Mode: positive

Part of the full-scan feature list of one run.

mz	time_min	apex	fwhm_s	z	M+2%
160.043	2.07	1.2e6	49	-	-
226.180	2.14	1.4e6	47	1	-
244.191	2.14	1.1e6	47	1	-
439.124	2.30	5.5e5	35	-	-
440.120	2.32	2.1e6	34	1	4
424.125	2.32	1.7e6	35	1	3
124.087	2.32	7.3e5	180	-	-
125.071	2.40	5.8e5	322	-	-
118.086	2.42	1.2e6	64	-	-
195.123	2.42	9.7e5	34	-	-
507.113	2.60	6.1e5	53	1	-
470.131	2.63	6.1e6	155	1	-
502.157	2.63	2.1e6	47	1	5
469.134	2.63	1.4e6	157	-	-
519.184	2.63	8.8e5	34	1	5
601.237	2.63	5.4e5	44	1	-
170.045	2.83	7.9e5	37	-	-
206.102	2.83	7.2e5	33	-	-
134.081	2.88	7.1e5	33	1	-
188.055	2.88	5.7e5	37	-	-
442.136	2.91	1.8e6	32	1	4
410.109	2.91	1.4e6	41	1	-
123.055	2.91	1.0e6	30	1	-
144.982	3.01	1.0e7	29	1	36
192.087	3.01	7.3e6	33	1	1
233.915	3.04	5.0e6	15	1	89
475.086	3.04	1.3e6	79	1	-
237.911	3.04	9.8e5	18	1	-
103.955	3.04	5.7e5	26	-	-
430.098	3.19	1.7e6	11	1	-
272.060	3.19	1.5e6	30	1	-
331.080	3.19	9.6e5	12	1	-
429.102	3.19	8.2e5	11	-	-
367.151	3.19	7.3e5	11	1	-
484.163	3.19	6.8e5	8	1	-
326.125	3.21	2.3e7	12	1	2
325.129	3.21	5.7e6	12	-	-
309.098	3.21	2.9e6	12	1	2
289.091	3.21	1.5e6	29	1	80
308.102	3.21	7.1e5	11	-	-
311.073	3.21	6.0e5	29	1	-
185.092	3.24	3.8e6	32	1	-
127.039	3.24	7.9e5	29	1	13
354.120	3.29	4.4e6	21	1	3
353.123	3.31	1.1e6	20	-	-
222.097	3.34	2.7e6	27	1	-
170.081	3.34	2.3e6	24	1	-
113.071	3.36	1.1e6	20	1	-
118.086	3.39	1.1e6	42	-	-
232.154	3.41	1.2e6	30	1	-
118.086	3.54	1.1e6	12	-	-
338.125	3.72	5.3e5	23	1	-
252.107	3.79	8.1e5	30	1	-
180.087	3.84	4.7e7	45	1	1
118.086	3.84	1.2e6	15	-	-
393.285	3.84	9.4e5	51	1	-
157.097	3.87	2.1e6	18	1	-
162.076	3.87	6.3e5	52	-	-
137.065	3.92	1.9e6	7	-	-
136.062	3.99	3.9e7	21	-	-
137.059	3.99	7.7e5	19	-	-
143.082	4.02	2.3e6	21	1	-
456.115	4.06	4.4e6	46	-	-
381.118	4.06	1.1e6	39	-	-
488.141	4.09	6.9e6	43	1	4
382.114	4.09	4.4e6	37	1	3
438.104	4.09	1.9e6	63	1	-
487.145	4.09	1.6e6	42	-	-
335.105	4.09	1.3e6	31	1	-
493.097	4.09	1.1e6	48	1	-
455.119	4.09	1.1e6	43	-	-
784.583	4.09	9.3e5	61	-	-
387.070	4.09	5.5e5	45	1	-
160.043	4.09	5.2e5	49	-	-
263.084	4.16	6.3e5	21	-	-
762.590	4.19	8.7e5	60	-	-
457.119	4.19	7.4e5	48	-	-
257.077	4.19	6.2e5	22	-	-
117.085	4.21	4.0e6	16	1	-
426.104	4.21	1.9e6	22	1	-
442.136	4.21	6.0e5	49	-	-
425.108	4.21	5.6e5	21	-	-
166.086	4.24	3.7e6	4	-	-
289.055	4.31	1.0e7	28	1	2
470.095	4.31	8.5e6	21	1	3
220.118	4.31	5.4e6	45	1	-
240.071	4.31	3.9e6	15	1	-
469.098	4.31	2.0e6	22	-	-
245.027	4.31	1.1e6	18	1	-
205.034	4.31	8.6e5	16	-	-
475.050	4.31	7.6e5	31	1	-
148.060	4.34	1.2e6	13	-	-
440.120	4.34	1.0e6	36	-	-
424.089	4.34	6.4e5	40	1	-
809.587	4.34	6.4e5	61	-	-
424.125	4.36	1.2e6	37	1	-
166.086	4.41	3.4e7	9	1	-
120.081	4.44	1.1e7	24	1	-
398.109	4.44	2.8e6	39	-	-
758.567	4.44	1.8e6	61	1	-
